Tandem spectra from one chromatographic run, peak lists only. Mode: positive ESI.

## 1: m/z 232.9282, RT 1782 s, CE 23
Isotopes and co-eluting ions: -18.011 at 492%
	<75.8857, 902>
	<155.9478, 911>
	<215.1077, 1000>

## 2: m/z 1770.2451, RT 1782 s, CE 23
	<178.2985, 469>
	<187.0589, 519>
	<202.0886, 1000>
	<210.5307, 511>
	<234.6893, 536>
	<243.7164, 537>
	<253.7136, 456>
	<255.4738, 511>
	<285.3311, 538>
	<375.1237, 575>
	<448.0614, 481>
	<646.0361, 539>
	<1596.8842, 601>

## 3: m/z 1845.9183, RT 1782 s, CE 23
	<166.6270, 687>
	<389.2461, 741>
	<438.4800, 732>
	<440.5712, 846>
	<588.3785, 875>
	<649.0476, 753>
	<900.1981, 745>
	<912.4351, 817>
	<1187.3507, 871>
	<1489.5557, 889>
	<1720.1837, 1000>

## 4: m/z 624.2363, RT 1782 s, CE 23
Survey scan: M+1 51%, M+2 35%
	<92.0587, 924>
	<93.0017, 871>
	<128.0239, 883>
	<147.0754, 1000>
	<173.9188, 859>
	<180.9752, 924>
	<265.0744, 829>
	<370.1365, 867>
	<442.8846, 951>
	<470.7356, 843>

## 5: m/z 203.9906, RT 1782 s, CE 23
	<45.9188, 101>
	<55.8988, 101>
	<87.9817, 104>
	<203.9904, 1000>

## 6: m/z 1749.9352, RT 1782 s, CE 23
	<202.5475, 932>
	<219.0237, 914>
	<221.3524, 794>
	<221.9572, 883>
	<224.9449, 783>
	<295.0982, 896>
	<332.6884, 938>
	<348.1595, 1000>
	<388.9784, 958>
	<433.1983, 918>
	<488.3593, 866>
	<554.9390, 921>
	<834.7457, 884>

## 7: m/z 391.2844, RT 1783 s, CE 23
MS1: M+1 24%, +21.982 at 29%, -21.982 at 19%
	<55.9296, 815>
	<100.0049, 982>
	<184.9100, 869>
	<245.2521, 1000>

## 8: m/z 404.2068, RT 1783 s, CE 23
	<51.1609, 570>
	<52.6766, 568>
	<69.4061, 498>
	<71.1626, 679>
	<89.3308, 556>
	<90.6247, 503>
	<97.4068, 556>
	<101.2391, 476>
	<132.8138, 535>
	<164.4020, 605>
	<181.8408, 536>
	<182.4664, 503>
	<202.0656, 1000>

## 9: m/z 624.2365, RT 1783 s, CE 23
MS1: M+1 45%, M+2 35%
	<87.9819, 772>
	<116.9023, 821>
	<129.0792, 848>
	<179.1868, 887>
	<256.0836, 788>
	<273.3258, 862>
	<343.0524, 938>
	<379.7824, 835>
	<560.6274, 1000>

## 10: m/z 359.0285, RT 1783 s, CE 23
	<82.8488, 971>
	<97.3160, 973>
	<333.4362, 1000>

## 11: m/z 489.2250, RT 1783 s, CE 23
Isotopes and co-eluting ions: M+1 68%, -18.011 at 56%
	<126.1475, 64>
	<173.0336, 62>
	<455.9601, 58>
	<489.2256, 1000>

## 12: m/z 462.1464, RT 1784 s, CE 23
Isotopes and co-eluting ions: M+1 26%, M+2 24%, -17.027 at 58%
	<53.9631, 852>
	<70.9666, 833>
	<283.9768, 931>
	<450.6714, 1000>

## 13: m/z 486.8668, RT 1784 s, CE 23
	<52.6180, 808>
	<58.2694, 798>
	<75.1017, 833>
	<113.1219, 1000>
	<114.5196, 838>
	<133.0717, 834>
	<215.6563, 828>

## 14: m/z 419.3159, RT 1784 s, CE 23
	<110.8893, 848>
	<121.8879, 783>
	<138.1221, 858>
	<217.0076, 1000>
	<319.7476, 795>
	<322.1116, 811>

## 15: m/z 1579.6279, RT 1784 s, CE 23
	<159.5923, 1000>
	<201.9956, 771>
	<240.5151, 843>
	<327.7484, 830>
	<353.8421, 984>
	<570.2557, 857>
	<593.9932, 838>
	<736.4869, 882>
	<1177.5376, 949>
	<1233.5765, 867>

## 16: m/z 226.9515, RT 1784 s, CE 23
	<65.9640, 696>
	<76.0633, 675>
	<139.9808, 595>
	<202.0654, 1000>

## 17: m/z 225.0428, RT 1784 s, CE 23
	<78.0960, 336>
	<161.1166, 353>
	<206.1201, 419>
	<225.0432, 1000>

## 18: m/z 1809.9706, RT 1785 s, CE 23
	<160.8808, 887>
	<245.2280, 955>
	<263.7711, 950>
	<492.8114, 929>
	<590.7972, 938>
	<824.6973, 970>
	<889.1648, 1000>

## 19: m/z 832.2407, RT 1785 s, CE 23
	<137.0505, 73>
	<169.0596, 90>
	<182.1625, 78>
	<186.0836, 98>
	<218.9661, 87>
	<221.0849, 129>
	<236.9627, 74>
	<281.0513, 115>
	<289.7095, 79>
	<299.0623, 289>
	<355.0700, 1000>
	<359.0283, 135>
	<365.0802, 89>
	<415.0365, 174>
	<429.0444, 73>
	<429.0876, 175>
	<463.6663, 74>
	<473.2900, 77>

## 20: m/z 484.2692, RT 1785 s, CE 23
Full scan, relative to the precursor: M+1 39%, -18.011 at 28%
	<72.9383, 464>
	<86.9529, 430>
	<132.9299, 442>
	<139.0703, 377>
	<199.9320, 470>
	<211.9108, 425>
	<216.8355, 398>
	<285.1865, 545>
	<396.1514, 409>
	<484.2758, 1000>

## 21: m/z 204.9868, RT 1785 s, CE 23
	<68.0402, 116>
	<88.9781, 297>
	<102.9422, 105>
	<119.1125, 104>
	<168.1752, 111>
	<202.0657, 177>
	<204.9868, 1000>

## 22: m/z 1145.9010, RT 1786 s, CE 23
	<133.1232, 846>
	<179.0641, 729>
	<194.0838, 845>
	<297.7603, 776>
	<304.2492, 762>
	<545.6636, 903>
	<588.2826, 896>
	<712.0262, 1000>
	<729.6423, 812>
	<919.4174, 893>
	<1091.9473, 864>

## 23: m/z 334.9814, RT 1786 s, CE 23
	<78.1121, 644>
	<90.9769, 532>
	<94.0957, 490>
	<97.0617, 484>
	<141.0222, 497>
	<202.0889, 1000>
	<205.0231, 873>
	<218.0490, 492>
	<304.3038, 600>

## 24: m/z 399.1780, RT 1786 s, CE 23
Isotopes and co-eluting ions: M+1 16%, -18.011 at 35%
	<50.1410, 27>
	<65.2133, 30>
	<68.3152, 25>
	<79.5178, 29>
	<110.5226, 29>
	<136.6414, 26>
	<164.5671, 25>
	<359.5370, 28>
	<380.7963, 29>
	<399.1778, 1000>

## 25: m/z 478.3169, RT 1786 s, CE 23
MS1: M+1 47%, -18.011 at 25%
	<54.0361, 797>
	<54.9454, 877>
	<57.0398, 763>
	<103.9922, 930>
	<217.8106, 989>
	<294.7415, 877>
	<295.0332, 1000>
	<338.9229, 899>
	<476.3395, 880>

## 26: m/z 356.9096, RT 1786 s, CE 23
	<58.0346, 909>
	<209.8098, 871>
	<295.9513, 1000>

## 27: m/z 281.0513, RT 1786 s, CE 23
	<52.7657, 552>
	<55.3583, 469>
	<70.2107, 480>
	<84.9021, 537>
	<161.2299, 491>
	<192.5041, 483>
	<281.0515, 1000>

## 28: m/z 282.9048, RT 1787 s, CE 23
	<54.2049, 861>
	<54.5999, 795>
	<62.8653, 926>
	<134.3167, 1000>
	<136.5519, 842>
	<171.7673, 881>
	<257.3309, 946>
	<261.9975, 881>

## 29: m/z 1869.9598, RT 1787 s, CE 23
	<162.4238, 800>
	<167.1657, 899>
	<167.7441, 710>
	<188.7782, 723>
	<285.0045, 777>
	<513.1547, 698>
	<517.4219, 827>
	<737.1561, 750>
	<771.9360, 777>
	<926.7311, 1000>

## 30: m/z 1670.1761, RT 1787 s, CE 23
	<177.3539, 837>
	<256.2681, 848>
	<314.8501, 917>
	<315.2238, 696>
	<571.3275, 937>
	<633.1025, 1000>
	<699.5137, 836>
	<961.4153, 899>
	<961.5429, 982>
	<1143.0801, 886>

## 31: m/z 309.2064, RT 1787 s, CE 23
	<51.9260, 824>
	<56.9232, 1000>
	<62.8846, 859>
	<71.0905, 918>
	<137.9147, 830>
	<140.0145, 886>
	<189.1543, 845>

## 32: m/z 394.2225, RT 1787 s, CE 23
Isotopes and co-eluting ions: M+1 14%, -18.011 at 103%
	<86.0262, 978>
	<95.9738, 851>
	<126.0606, 891>
	<150.8767, 837>
	<158.9774, 865>
	<163.8543, 949>
	<179.9915, 875>
	<243.1723, 879>
	<335.3346, 998>
	<382.9888, 1000>

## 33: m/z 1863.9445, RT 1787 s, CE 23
	<194.4023, 570>
	<202.0887, 1000>
	<216.0312, 607>
	<276.9420, 543>
	<335.1655, 682>
	<384.8808, 580>
	<469.1370, 729>
	<527.2490, 565>
	<968.8848, 582>
	<1589.8851, 708>
	<1692.7844, 633>

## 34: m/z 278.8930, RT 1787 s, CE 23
	<55.0219, 923>
	<87.9738, 987>
	<172.8715, 924>
	<223.2062, 1000>
	<248.8660, 921>

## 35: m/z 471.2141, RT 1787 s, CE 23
	<93.9250, 218>
	<110.8679, 250>
	<202.0657, 495>
	<425.8187, 263>
	<471.2148, 1000>

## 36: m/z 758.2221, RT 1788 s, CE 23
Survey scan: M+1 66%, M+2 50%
	<149.0452, 111>
	<167.0559, 130>
	<221.0847, 138>
	<225.0434, 49>
	<239.0951, 125>
	<270.3288, 43>
	<281.0508, 288>
	<295.1028, 57>
	<299.0616, 1000>
	<313.1141, 46>
	<341.0181, 96>
	<355.0697, 322>
	<359.0283, 332>
	<415.0368, 373>
	<429.0887, 536>
	<503.1063, 521>
	<619.1193, 42>
	<758.2227, 77>

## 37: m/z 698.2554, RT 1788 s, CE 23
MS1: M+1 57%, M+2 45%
	<80.9477, 404>
	<104.9250, 385>
	<184.1537, 407>
	<199.9694, 347>
	<204.9462, 360>
	<221.0849, 521>
	<232.9484, 394>
	<239.0945, 418>
	<242.2019, 392>
	<295.1038, 1000>

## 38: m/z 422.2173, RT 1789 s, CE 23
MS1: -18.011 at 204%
	<63.9344, 880>
	<68.0028, 1000>
	<130.9716, 858>
	<133.0860, 944>
	<197.9320, 1000>
	<313.9651, 998>
	<340.2641, 839>

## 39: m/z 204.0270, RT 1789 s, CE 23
	<49.0754, 133>
	<85.0018, 111>
	<204.0269, 1000>

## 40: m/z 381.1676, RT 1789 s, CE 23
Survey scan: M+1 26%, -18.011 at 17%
	<69.9410, 67>
	<74.9869, 62>
	<97.9186, 81>
	<136.0796, 70>
	<158.9774, 63>
	<168.7928, 71>
	<309.7950, 73>
	<381.1673, 1000>

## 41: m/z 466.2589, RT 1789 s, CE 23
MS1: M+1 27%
	<53.9963, 661>
	<94.0646, 589>
	<106.9196, 593>
	<168.2068, 674>
	<202.0656, 1000>
	<233.9574, 648>
	<362.8125, 728>

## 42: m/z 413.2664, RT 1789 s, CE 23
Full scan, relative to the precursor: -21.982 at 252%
	<58.0092, 161>
	<66.0033, 170>
	<68.0286, 162>
	<69.0737, 150>
	<140.0597, 148>
	<300.0888, 183>
	<413.2663, 1000>

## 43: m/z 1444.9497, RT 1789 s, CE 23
	<167.7232, 820>
	<600.6434, 869>
	<891.6685, 1000>

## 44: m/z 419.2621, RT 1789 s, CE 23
	<50.0000, 808>
	<58.0841, 699>
	<126.1121, 1000>
	<256.2440, 833>
	<316.9819, 816>

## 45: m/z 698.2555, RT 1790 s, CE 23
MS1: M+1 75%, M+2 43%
	<144.0266, 855>
	<514.2169, 1000>
	<605.4170, 926>

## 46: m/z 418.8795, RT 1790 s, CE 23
	<111.0716, 591>
	<144.0329, 685>
	<149.8477, 644>
	<202.0656, 1000>
	<324.0177, 721>

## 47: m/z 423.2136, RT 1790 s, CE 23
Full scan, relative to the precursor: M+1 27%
	<160.1692, 75>
	<166.9089, 82>
	<179.9233, 80>
	<192.8976, 98>
	<226.2426, 74>
	<227.0329, 78>
	<423.2139, 1000>

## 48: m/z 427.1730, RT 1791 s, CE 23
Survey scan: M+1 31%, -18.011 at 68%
	<65.9288, 143>
	<91.9981, 151>
	<234.8011, 147>
	<293.3159, 151>
	<312.2785, 165>
	<362.9117, 160>
	<427.1740, 1000>

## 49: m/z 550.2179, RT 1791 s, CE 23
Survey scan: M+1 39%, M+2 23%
	<203.9172, 906>
	<213.0247, 826>
	<355.1319, 1000>
	<385.2996, 935>

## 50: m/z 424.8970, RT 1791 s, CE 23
	<56.0389, 200>
	<66.0173, 223>
	<112.1160, 196>
	<116.8987, 176>
	<164.1851, 200>
	<202.0657, 339>
	<203.0852, 1000>
	<256.1940, 191>

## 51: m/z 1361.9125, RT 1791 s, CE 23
	<148.9256, 789>
	<189.9308, 927>
	<204.9142, 800>
	<211.7722, 894>
	<247.9712, 952>
	<483.8788, 980>
	<521.9540, 886>
	<682.4296, 953>
	<738.9762, 862>
	<968.5797, 1000>
	<1099.4343, 925>

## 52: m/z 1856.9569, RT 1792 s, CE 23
	<188.7100, 773>
	<287.6096, 773>
	<383.5377, 707>
	<584.9973, 679>
	<627.4769, 689>
	<721.7560, 676>
	<725.4659, 758>
	<829.5696, 752>
	<1299.1904, 758>
	<1460.2224, 715>
	<1580.7559, 877>
	<1583.1807, 1000>

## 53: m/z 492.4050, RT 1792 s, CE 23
	<68.0209, 583>
	<165.0598, 598>
	<202.0657, 1000>
	<219.0783, 665>
	<423.8661, 741>
	<436.6906, 610>
	<489.5878, 645>

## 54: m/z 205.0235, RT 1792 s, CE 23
	<76.9221, 84>
	<88.9781, 195>
	<126.1251, 80>
	<205.0231, 1000>

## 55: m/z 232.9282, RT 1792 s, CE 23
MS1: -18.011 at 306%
	<60.9252, 747>
	<92.9537, 1000>
	<168.8794, 800>
	<232.9285, 915>

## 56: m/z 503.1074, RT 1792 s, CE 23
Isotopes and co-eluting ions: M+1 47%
	<79.8879, 258>
	<149.0449, 313>
	<281.0523, 354>
	<299.0615, 1000>
	<300.0619, 293>
	<344.9752, 285>
	<384.0168, 262>
	<415.0366, 540>
	<503.1061, 343>

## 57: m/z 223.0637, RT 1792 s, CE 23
	<202.0657, 207>
	<208.9186, 119>
	<212.7742, 121>
	<223.0638, 1000>

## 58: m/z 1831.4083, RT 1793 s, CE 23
	<337.7913, 813>
	<573.6104, 1000>
	<711.9067, 915>
	<834.9318, 969>
	<1086.5681, 884>

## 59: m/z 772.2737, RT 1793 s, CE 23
	<80.9482, 751>
	<110.8970, 836>
	<228.7616, 765>
	<241.8301, 773>
	<246.1520, 887>
	<252.8577, 817>
	<387.2049, 827>
	<556.8741, 934>
	<564.6535, 923>
	<575.1436, 801>
	<643.9024, 816>
	<698.7330, 909>
	<710.0219, 933>
	<726.8456, 1000>

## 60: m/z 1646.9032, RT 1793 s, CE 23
	<178.0715, 504>
	<202.0887, 1000>
	<205.1591, 522>
	<271.6054, 501>
	<309.7361, 525>
	<483.4113, 582>
	<535.9961, 504>
	<557.2872, 717>
	<754.4205, 493>
	<789.5789, 501>
	<905.7983, 495>
	<1229.5135, 551>
	<1302.9357, 535>
	<1315.0411, 547>

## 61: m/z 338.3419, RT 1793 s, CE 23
	<63.9670, 317>
	<88.9781, 335>
	<102.8595, 315>
	<108.0859, 306>
	<138.8547, 344>
	<201.7773, 335>
	<338.3418, 1000>

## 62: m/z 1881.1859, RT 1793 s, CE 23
	<190.7465, 699>
	<199.0433, 820>
	<252.0621, 789>
	<293.4003, 1000>
	<403.5486, 814>
	<577.9595, 845>
	<712.1855, 855>
	<1022.7404, 773>
	<1870.3744, 928>

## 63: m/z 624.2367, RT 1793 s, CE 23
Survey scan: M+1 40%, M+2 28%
	<113.9596, 658>
	<221.8457, 678>
	<295.1029, 1000>
	<321.9673, 710>
	<379.0862, 692>

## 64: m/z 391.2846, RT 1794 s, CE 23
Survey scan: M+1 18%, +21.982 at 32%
	<94.0940, 847>
	<95.0286, 972>
	<104.0771, 800>
	<300.7195, 805>
	<383.0410, 1000>

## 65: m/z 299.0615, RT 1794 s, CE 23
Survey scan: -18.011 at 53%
	<53.9761, 631>
	<61.9712, 662>
	<191.8025, 562>
	<299.0628, 1000>

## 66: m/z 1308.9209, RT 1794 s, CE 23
	<376.4458, 960>
	<456.7426, 970>
	<649.4776, 889>
	<677.9359, 1000>
	<731.8867, 889>
	<843.6493, 933>

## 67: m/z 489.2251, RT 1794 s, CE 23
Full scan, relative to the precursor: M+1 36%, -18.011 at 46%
	<119.0361, 62>
	<191.1335, 75>
	<344.3059, 73>
	<418.9969, 98>
	<489.2249, 1000>

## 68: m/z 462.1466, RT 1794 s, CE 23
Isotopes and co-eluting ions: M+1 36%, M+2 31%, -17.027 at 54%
	<53.9407, 1000>
	<157.8988, 956>
	<194.0364, 893>
	<269.1151, 867>
	<387.4719, 945>

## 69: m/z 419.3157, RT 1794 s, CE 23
	<82.2029, 751>
	<99.5728, 850>
	<118.3153, 905>
	<121.5426, 1000>
	<137.5594, 793>
	<142.5239, 806>
	<179.0997, 806>
	<182.7490, 840>
	<194.6175, 860>

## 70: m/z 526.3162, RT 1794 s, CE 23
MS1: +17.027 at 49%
	<71.5924, 900>
	<184.4013, 917>
	<395.5043, 839>
	<455.8905, 948>
	<467.8959, 1000>
	<509.1716, 935>

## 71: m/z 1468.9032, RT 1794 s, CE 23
	<194.9608, 961>
	<196.8818, 909>
	<424.2050, 861>
	<430.5053, 1000>
	<1057.7643, 993>

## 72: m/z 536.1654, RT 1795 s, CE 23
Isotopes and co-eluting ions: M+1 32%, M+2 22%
	<74.0295, 245>
	<142.9469, 217>
	<151.9617, 261>
	<167.8707, 202>
	<181.7805, 216>
	<187.1743, 224>
	<281.0509, 236>
	<289.0836, 202>
	<290.0034, 202>
	<299.0621, 1000>
	<312.9248, 220>
	<319.2570, 215>
	<415.0366, 348>
	<420.7693, 221>
	<519.1407, 285>

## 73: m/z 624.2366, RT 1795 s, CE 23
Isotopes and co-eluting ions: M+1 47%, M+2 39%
	<88.9779, 1000>
	<126.1687, 745>
	<157.8427, 807>
	<178.8625, 795>
	<189.8711, 761>
	<296.7582, 746>
	<350.9433, 736>
	<573.8033, 747>

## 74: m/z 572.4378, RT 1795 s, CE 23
	<95.0321, 728>
	<117.9307, 729>
	<153.9376, 742>
	<204.2029, 804>
	<286.7837, 767>
	<300.1183, 749>
	<339.9700, 881>
	<457.4221, 1000>

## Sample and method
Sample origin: Homo sapiens
Mass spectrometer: Thermo Orbitrap Exploris 240
Study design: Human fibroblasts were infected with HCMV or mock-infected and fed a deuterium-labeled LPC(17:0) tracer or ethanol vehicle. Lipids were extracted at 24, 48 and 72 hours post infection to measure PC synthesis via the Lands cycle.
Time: 48 hours post infection
Material: cultured fibroblast cells
Strain: HFF-hTERT fibroblasts
Treatment: HCMV infection (TB40/E-GFP)
Data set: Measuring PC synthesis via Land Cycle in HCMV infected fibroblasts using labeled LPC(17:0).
